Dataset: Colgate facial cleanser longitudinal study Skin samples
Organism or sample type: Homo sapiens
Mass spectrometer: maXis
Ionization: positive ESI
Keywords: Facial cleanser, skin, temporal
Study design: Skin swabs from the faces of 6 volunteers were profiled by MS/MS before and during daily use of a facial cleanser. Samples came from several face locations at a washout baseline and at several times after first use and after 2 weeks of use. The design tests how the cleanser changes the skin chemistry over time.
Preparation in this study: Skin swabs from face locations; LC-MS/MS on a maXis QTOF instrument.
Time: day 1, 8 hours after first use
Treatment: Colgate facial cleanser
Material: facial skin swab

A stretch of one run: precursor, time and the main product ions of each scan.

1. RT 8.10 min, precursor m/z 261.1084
(110.0892 100%)
(135.1156 67%)
(225.1417 75%)
(244.1188 41%)
(259.2823 58%)

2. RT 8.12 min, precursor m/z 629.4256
(87.0425 18%)
(117.0934 15%)
(125.1009 17%)
(189.1593 14%)
(191.1083 21%)
(283.2638 15%)
(415.2955 17%)
(571.4127 15%)
(627.4446 35%)
(629.4230 100%)

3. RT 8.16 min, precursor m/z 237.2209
(91.0475 9%)
(93.0688 10%)
(95.0865 15%)
(129.1275 11%)
(135.1148 8%)
(139.1147 10%)
(163.1485 16%)
(219.2117 37%)
(220.2167 7%)
(237.2241 100%)

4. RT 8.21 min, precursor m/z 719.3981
(95.0497 2%)
(337.1007 3%)
(383.2578 1%)
(599.4466 10%)
(600.4506 4%)
(716.4692 2%)
(716.6678 1%)
(717.4578 3%)
(717.5021 5%)
(719.3939 100%)

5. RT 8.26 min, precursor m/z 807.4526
(95.0437 4%)
(154.1282 4%)
(248.1354 3%)
(327.1755 4%)
(465.3321 5%)
(507.3470 4%)
(687.4993 8%)
(727.5591 4%)
(805.5383 8%)
(807.4455 100%)

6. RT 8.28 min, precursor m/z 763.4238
(179.1452 3%)
(181.0900 3%)
(237.1517 4%)
(277.1443 4%)
(279.1306 3%)
(338.1153 5%)
(415.2610 3%)
(643.4722 11%)
(644.4736 3%)
(763.4236 100%)

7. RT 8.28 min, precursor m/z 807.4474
(183.0606 4%)
(311.2887 4%)
(313.3129 3%)
(366.2127 3%)
(443.2795 4%)
(595.4235 4%)
(687.5034 9%)
(704.4612 4%)
(805.5486 7%)
(807.4492 100%)

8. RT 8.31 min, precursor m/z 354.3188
(95.0172 35%)
(95.0852 34%)
(96.0894 28%)
(129.0921 34%)
(156.1795 29%)
(228.1885 31%)
(327.2985 39%)
(331.3029 88%)
(332.3041 40%)
(354.3190 100%)

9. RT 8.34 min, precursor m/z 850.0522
(97.1001 11%)
(292.1395 9%)
(329.9823 12%)
(352.3074 9%)
(431.9453 16%)
(543.9701 13%)
(563.9760 10%)
(807.9917 100%)
(808.9805 19%)
(850.0433 54%)

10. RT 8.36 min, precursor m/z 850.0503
(319.2602 15%)
(431.9511 10%)
(451.2267 13%)
(469.2951 17%)
(675.9821 15%)
(808.0042 100%)
(808.7827 11%)
(809.0113 10%)
(846.5695 14%)
(850.0526 70%)

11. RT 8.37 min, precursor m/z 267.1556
(93.0648 11%)
(191.1761 4%)
(231.1740 11%)
(265.1449 17%)
(267.1520 100%)

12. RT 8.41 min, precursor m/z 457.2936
(95.0517 8%)
(141.1286 8%)
(142.0931 9%)
(179.1022 8%)
(227.0354 9%)
(414.2658 28%)
(415.2791 22%)
(441.3028 8%)
(455.2310 8%)
(457.2914 100%)

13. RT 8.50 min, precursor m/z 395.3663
(145.0930 14%)
(147.1149 15%)
(159.1159 13%)
(161.1346 17%)
(169.0854 14%)
(209.1547 14%)
(283.2456 14%)
(319.1870 14%)
(377.2227 13%)
(395.3722 100%)

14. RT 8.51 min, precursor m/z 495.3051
(103.0737 27%)
(113.0972 25%)
(123.1112 22%)
(149.0603 22%)
(245.1880 32%)
(267.1614 27%)
(313.2322 22%)
(493.2841 41%)
(493.3686 22%)
(495.3017 100%)

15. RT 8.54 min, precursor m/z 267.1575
(126.0950 9%)
(127.0744 15%)
(137.0197 17%)
(173.0937 11%)
(192.0732 10%)
(195.0922 6%)
(209.1132 11%)
(249.1461 9%)
(267.1541 100%)

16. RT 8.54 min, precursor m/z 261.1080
(105.0689 20%)
(122.1051 14%)
(126.0650 14%)
(138.1031 24%)
(176.0580 20%)
(214.1776 11%)
(220.1691 16%)
(227.1673 16%)
(259.0776 15%)
(261.1093 100%)

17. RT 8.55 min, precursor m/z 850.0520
(119.0815 7%)
(193.9995 8%)
(248.9203 8%)
(337.0965 7%)
(675.9589 9%)
(675.9916 7%)
(807.9980 100%)
(808.9918 16%)
(809.0235 17%)
(850.0442 35%)

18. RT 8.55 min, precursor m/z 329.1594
(175.1601 25%)
(207.1371 26%)
(221.1058 26%)
(230.1405 29%)
(237.2134 16%)
(254.2205 33%)
(311.1865 24%)
(327.1360 32%)
(327.3854 26%)
(329.1617 100%)

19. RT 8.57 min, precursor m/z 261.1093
(165.0913 16%)
(245.2238 17%)
(261.1110 100%)

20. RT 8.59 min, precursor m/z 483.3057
(121.0985 7%)
(171.1444 7%)
(265.1347 7%)
(267.2068 9%)
(281.2585 7%)
(283.2614 9%)
(379.1317 8%)
(382.3158 12%)
(481.2908 10%)
(483.3120 100%)

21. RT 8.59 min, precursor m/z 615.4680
(189.1309 13%)
(259.1701 17%)
(259.2096 16%)
(287.2014 100%)
(288.2094 28%)
(311.2548 14%)
(319.1967 13%)
(427.3514 14%)
(597.4507 59%)
(598.4503 22%)

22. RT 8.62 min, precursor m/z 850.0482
(165.1331 6%)
(359.9446 7%)
(451.9520 13%)
(533.3785 6%)
(543.9565 7%)
(656.0109 8%)
(675.9895 14%)
(807.9990 100%)
(809.0008 17%)
(850.0486 29%)

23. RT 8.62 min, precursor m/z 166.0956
(125.0683 4%)
(166.0986 100%)

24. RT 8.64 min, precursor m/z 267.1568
(223.1993 7%)
(225.0677 11%)
(227.1985 10%)
(251.1676 5%)
(251.2356 9%)
(267.1550 100%)

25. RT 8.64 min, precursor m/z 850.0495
(117.0897 11%)
(167.0700 8%)
(533.3813 10%)
(534.3843 8%)
(675.9724 16%)
(676.9913 8%)
(807.9980 100%)
(809.0081 15%)
(847.5560 8%)
(850.0585 39%)

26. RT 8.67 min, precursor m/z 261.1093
(169.0842 14%)
(179.1475 19%)
(185.0864 18%)
(220.1672 17%)
(225.1688 18%)
(242.1396 13%)
(243.1543 18%)
(244.2053 11%)
(245.1380 19%)
(261.1122 100%)

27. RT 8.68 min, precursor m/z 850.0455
(102.0662 9%)
(175.1311 16%)
(193.1201 10%)
(247.0905 9%)
(543.9550 9%)
(655.9809 11%)
(675.9787 10%)
(808.0045 100%)
(808.9926 20%)
(850.0545 40%)

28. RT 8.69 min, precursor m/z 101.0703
(100.0577 28%)
(100.1121 41%)
(101.0701 100%)

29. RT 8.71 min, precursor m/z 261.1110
(184.1022 37%)
(200.1976 86%)
(201.1178 80%)
(227.1647 100%)
(237.8884 49%)
(245.1897 88%)
(259.1621 25%)

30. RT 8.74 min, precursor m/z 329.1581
(160.0901 11%)
(161.0941 11%)
(167.1411 12%)
(182.1243 16%)
(199.0935 11%)
(253.1426 13%)
(255.1312 14%)
(291.1906 12%)
(327.1205 10%)
(329.1572 100%)

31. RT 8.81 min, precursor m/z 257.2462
(83.0278 24%)
(88.0733 29%)
(101.0572 39%)
(102.0901 41%)
(129.0565 34%)
(141.0919 33%)
(205.0402 27%)
(230.2509 22%)
(243.1951 33%)
(257.2437 100%)

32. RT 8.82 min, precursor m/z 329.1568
(95.0859 18%)
(97.0944 12%)
(127.0744 11%)
(207.1199 22%)
(281.2167 17%)
(283.1485 13%)
(286.2704 14%)
(291.1911 11%)
(327.2888 11%)
(329.1560 100%)

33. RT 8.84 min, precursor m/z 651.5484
(123.0742 8%)
(151.0366 7%)
(202.1706 9%)
(283.2586 7%)
(337.1009 18%)
(365.1346 7%)
(405.1794 7%)
(648.4778 7%)
(649.4548 9%)
(651.5449 100%)

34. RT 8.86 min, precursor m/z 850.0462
(245.9364 4%)
(299.9318 3%)
(319.9321 4%)
(471.9712 4%)
(563.9684 4%)
(675.9797 12%)
(807.9992 100%)
(809.0068 18%)
(810.0143 3%)
(850.0466 32%)

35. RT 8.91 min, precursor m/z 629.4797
(191.1494 17%)
(283.2604 44%)
(284.2773 15%)
(301.2180 100%)
(302.2321 23%)
(311.2545 86%)
(375.2615 16%)
(611.4598 52%)
(612.4849 27%)
(629.4754 30%)

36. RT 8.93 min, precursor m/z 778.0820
(207.1532 9%)
(231.1638 10%)
(233.1791 9%)
(320.9276 7%)
(561.9973 7%)
(579.9868 8%)
(693.9973 100%)
(694.9889 12%)
(736.0524 20%)
(778.0738 8%)

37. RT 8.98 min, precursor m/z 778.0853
(157.1213 7%)
(225.1493 6%)
(279.1881 9%)
(297.2691 7%)
(307.1508 7%)
(429.9522 9%)
(541.9695 6%)
(693.9919 100%)
(736.0338 17%)
(778.0934 25%)

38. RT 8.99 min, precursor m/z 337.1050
(113.0595 22%)
(159.0784 18%)
(159.1087 20%)
(162.1294 18%)
(168.0711 23%)
(169.1218 17%)
(273.2565 29%)
(319.2707 19%)
(321.3182 31%)
(337.1024 100%)

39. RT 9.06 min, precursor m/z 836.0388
(117.0905 38%)
(175.1328 45%)
(233.1692 44%)
(277.2207 20%)
(283.2604 37%)
(393.2088 19%)
(675.9710 30%)
(808.0044 100%)
(808.9955 17%)
(836.0263 66%)

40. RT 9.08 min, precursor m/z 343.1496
(101.0598 19%)
(105.0340 20%)
(139.1196 24%)
(163.0765 100%)
(164.0721 23%)
(225.1867 22%)
(240.2255 28%)
(309.2079 19%)
(341.1897 34%)
(341.2636 28%)

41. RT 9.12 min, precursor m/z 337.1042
(123.0812 19%)
(165.0986 15%)
(194.2010 14%)
(319.1627 12%)
(319.1951 14%)
(320.1862 18%)
(321.1748 13%)
(335.1435 30%)
(335.2097 13%)
(337.1068 100%)

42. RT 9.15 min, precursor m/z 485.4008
(95.0825 25%)
(111.0427 21%)
(233.1788 22%)
(257.2111 38%)
(271.1722 69%)
(272.1810 25%)
(285.2458 21%)
(289.1779 25%)
(466.4093 23%)
(485.3979 100%)

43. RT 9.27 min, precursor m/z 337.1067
(83.0875 67%)
(124.0860 41%)
(145.0983 58%)
(150.0250 78%)
(153.0885 100%)
(177.1267 54%)
(179.1122 39%)
(203.1070 38%)
(237.1113 53%)
(277.1309 45%)

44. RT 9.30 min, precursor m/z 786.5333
(124.0880 100%)
(125.0890 16%)
(439.2020 19%)
(495.2684 22%)
(551.3327 30%)
(607.3874 22%)
(663.4510 77%)
(664.4623 21%)
(665.4649 22%)
(786.5255 28%)

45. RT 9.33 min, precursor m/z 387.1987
(95.0927 15%)
(159.0650 20%)
(175.0789 18%)
(199.1351 14%)
(223.0647 25%)
(335.2513 17%)
(385.1549 15%)
(385.2618 20%)
(385.3016 14%)
(387.1997 100%)

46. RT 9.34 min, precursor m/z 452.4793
(85.0989 79%)
(113.0579 48%)
(165.0980 88%)
(212.1998 98%)
(213.1835 100%)
(219.0856 65%)
(233.0819 62%)
(244.7902 77%)
(281.2440 76%)
(291.1485 55%)

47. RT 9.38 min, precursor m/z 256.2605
(175.1032 18%)
(180.1074 15%)
(203.1092 19%)
(215.0359 11%)
(219.0980 20%)
(226.1398 14%)
(237.2149 17%)
(240.2697 10%)
(241.1046 10%)
(256.2615 100%)

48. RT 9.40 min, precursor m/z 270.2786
(107.0857 31%)
(187.1490 29%)
(200.1943 27%)
(211.1745 12%)
(225.1814 11%)
(233.1305 27%)
(251.2155 4%)
(270.2812 100%)

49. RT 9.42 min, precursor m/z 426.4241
(87.0434 7%)
(99.0836 10%)
(175.1354 20%)
(239.2319 6%)
(261.2381 7%)
(367.2027 7%)
(389.3532 7%)
(409.4015 9%)
(409.4462 6%)
(426.4265 100%)

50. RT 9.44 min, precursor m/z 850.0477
(117.0896 6%)
(233.1737 6%)
(451.9532 4%)
(543.9592 6%)
(655.9791 3%)
(675.9841 10%)
(808.0043 100%)
(809.0063 20%)
(810.0067 4%)
(850.0493 60%)

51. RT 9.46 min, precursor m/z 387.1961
(131.0669 23%)
(165.0882 21%)
(199.1084 23%)
(217.1304 22%)
(279.2303 20%)
(311.1064 21%)
(385.1976 24%)
(385.2549 23%)
(385.3632 24%)
(387.1978 100%)

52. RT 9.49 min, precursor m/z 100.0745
(100.0596 24%)
(100.0752 100%)
(100.1064 6%)

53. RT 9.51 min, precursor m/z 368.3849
(94.0751 13%)
(123.0792 15%)
(147.1248 12%)
(165.0959 13%)
(173.1237 9%)
(209.0947 10%)
(293.2098 13%)
(351.2533 9%)
(366.2080 11%)
(368.3851 100%)

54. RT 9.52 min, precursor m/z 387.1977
(103.0711 74%)
(123.0813 57%)
(125.0549 60%)
(128.0709 96%)
(163.1131 80%)
(219.0762 72%)
(225.1619 62%)
(249.0898 85%)
(269.1397 100%)
(309.2058 58%)

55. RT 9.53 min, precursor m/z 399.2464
(95.0812 58%)
(100.0808 82%)
(101.0972 52%)
(128.0719 70%)
(199.0749 77%)
(223.0868 56%)
(297.2977 50%)
(299.1701 68%)
(353.2305 46%)
(397.3404 100%)

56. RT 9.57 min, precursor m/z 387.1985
(98.9858 39%)
(165.0677 18%)
(223.0573 25%)
(225.0358 23%)
(283.0152 23%)
(341.2195 29%)
(385.1737 37%)
(385.2599 25%)
(385.2950 19%)
(387.1936 100%)

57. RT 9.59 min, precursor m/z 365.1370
(99.0432 15%)
(123.0820 17%)
(159.0815 13%)
(200.0421 8%)
(233.1728 9%)
(303.1418 6%)
(362.1779 7%)
(363.2992 10%)
(365.1404 100%)

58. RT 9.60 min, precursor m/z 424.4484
(95.0840 17%)
(179.1797 14%)
(180.9883 31%)
(181.9940 16%)
(203.1810 17%)
(213.1673 16%)
(253.0485 18%)
(267.1085 22%)
(405.3463 18%)
(424.4536 100%)

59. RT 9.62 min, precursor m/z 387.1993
(97.0988 10%)
(173.0746 10%)
(186.0878 10%)
(223.0559 10%)
(225.1884 13%)
(235.1322 12%)
(327.2300 21%)
(385.1609 14%)
(385.2559 16%)
(387.1994 100%)

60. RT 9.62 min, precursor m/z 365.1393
(87.0459 22%)
(178.1718 25%)
(190.8923 12%)
(223.1176 6%)
(251.0912 21%)
(293.0484 15%)
(321.1283 7%)
(347.2583 16%)
(349.2749 17%)
(365.1367 100%)

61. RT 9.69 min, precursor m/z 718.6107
(115.1086 10%)
(233.1720 13%)
(243.1246 11%)
(244.1075 8%)
(281.2553 13%)
(283.2614 22%)
(402.3359 33%)
(403.3350 14%)
(433.2948 9%)
(718.6165 100%)

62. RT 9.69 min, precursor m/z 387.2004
(133.1003 11%)
(151.1470 9%)
(169.0922 11%)
(223.0724 11%)
(235.1330 9%)
(255.1151 9%)
(309.2169 11%)
(313.1302 10%)
(341.1952 9%)
(387.1981 100%)

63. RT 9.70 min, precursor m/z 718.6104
(101.0965 14%)
(115.1108 14%)
(123.1139 7%)
(170.1246 9%)
(175.1330 9%)
(217.1951 10%)
(255.2316 7%)
(283.2617 9%)
(402.3345 27%)
(718.6132 100%)

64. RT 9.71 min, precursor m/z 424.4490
(98.9848 16%)
(121.1023 20%)
(123.1152 17%)
(130.1208 14%)
(215.1673 11%)
(217.1687 11%)
(219.2075 12%)
(266.1180 9%)
(315.1876 11%)
(424.4513 100%)

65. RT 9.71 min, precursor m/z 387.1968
(183.1318 14%)
(215.0813 10%)
(223.0591 14%)
(239.1244 14%)
(255.1072 11%)
(306.1400 15%)
(327.1295 14%)
(339.3426 13%)
(385.2556 22%)
(387.1953 100%)

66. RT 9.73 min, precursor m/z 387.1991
(83.0859 23%)
(141.0830 19%)
(153.1209 24%)
(155.1108 29%)
(246.2183 17%)
(265.1763 18%)
(268.1601 24%)
(338.3447 18%)
(385.2500 37%)
(387.1941 100%)

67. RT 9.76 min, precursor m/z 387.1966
(169.0889 21%)
(215.0539 9%)
(226.1073 9%)
(275.2004 9%)
(311.2088 9%)
(339.3458 8%)
(341.1880 13%)
(351.2310 12%)
(385.2444 11%)
(387.2024 100%)

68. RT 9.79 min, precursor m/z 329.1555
(98.9824 22%)
(109.0610 33%)
(149.1325 26%)
(187.1067 17%)
(212.1307 25%)
(293.1859 21%)
(309.2169 24%)
(327.1336 26%)
(327.2526 35%)
(329.1547 100%)

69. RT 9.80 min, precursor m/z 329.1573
(127.0799 22%)
(179.1078 32%)
(181.1202 23%)
(197.0755 26%)
(223.1671 25%)
(271.2256 19%)
(273.1402 26%)
(327.2215 19%)
(327.2720 21%)
(329.1554 100%)

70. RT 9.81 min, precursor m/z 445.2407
(128.0697 14%)
(195.1037 20%)
(203.0890 23%)
(219.1255 27%)
(223.0598 18%)
(239.1624 14%)
(361.2045 22%)
(430.1005 24%)
(443.3300 23%)
(445.2381 100%)

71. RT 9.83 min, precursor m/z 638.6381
(236.2342 65%)
(238.1113 28%)
(250.2491 100%)
(251.2609 34%)
(270.2794 36%)
(283.2555 44%)
(618.6262 36%)
(620.6186 56%)
(621.6287 34%)
(638.6329 51%)

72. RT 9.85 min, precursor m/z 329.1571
(94.0397 24%)
(113.0550 20%)
(169.0885 30%)
(255.0036 20%)
(257.0887 20%)
(271.1490 17%)
(283.1452 23%)
(311.3002 18%)
(327.2678 18%)
(329.1564 100%)

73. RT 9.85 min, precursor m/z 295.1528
(143.1085 21%)
(163.0715 15%)
(165.0872 15%)
(193.0823 17%)
(195.1708 15%)
(231.1739 6%)
(277.2096 18%)
(279.2252 10%)
(293.1673 26%)
(295.1535 100%)

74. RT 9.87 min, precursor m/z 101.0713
(100.0740 5%)
(101.0718 100%)
(101.4832 4%)

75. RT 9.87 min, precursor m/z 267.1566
(111.1138 9%)
(163.1427 6%)
(215.1242 9%)
(249.1484 10%)
(265.1339 5%)
(267.1530 100%)

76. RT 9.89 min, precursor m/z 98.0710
(97.0747 11%)
(98.0695 100%)
(98.1328 10%)

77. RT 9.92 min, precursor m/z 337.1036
(126.1576 10%)
(190.9055 6%)
(200.9499 9%)
(226.9556 8%)
(242.1156 9%)
(254.1488 10%)
(270.1514 8%)
(296.1437 14%)
(322.1865 12%)
(337.1036 100%)

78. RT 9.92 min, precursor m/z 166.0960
(107.0586 12%)
(108.0654 16%)
(124.0860 34%)
(125.0736 11%)
(166.0986 100%)

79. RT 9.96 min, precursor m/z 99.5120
(76.9349 22%)
(80.9303 23%)
(83.9961 44%)
(84.9473 23%)
(88.0019 22%)
(97.0085 100%)
(98.0064 28%)

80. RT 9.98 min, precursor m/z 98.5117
(87.0045 100%)
(91.9487 17%)
(96.0079 25%)
(97.0060 16%)

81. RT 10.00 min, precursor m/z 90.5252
(79.0174 12%)
(81.9369 8%)
(87.0047 100%)
(87.9982 2%)
(89.0050 13%)

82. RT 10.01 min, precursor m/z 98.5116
(77.9986 10%)
(86.9763 11%)
(87.0024 100%)
(87.1066 2%)
(90.9484 28%)
(96.0968 3%)
(97.0064 11%)

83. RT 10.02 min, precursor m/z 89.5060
(82.9939 6%)
(87.0037 100%)
(88.0047 6%)
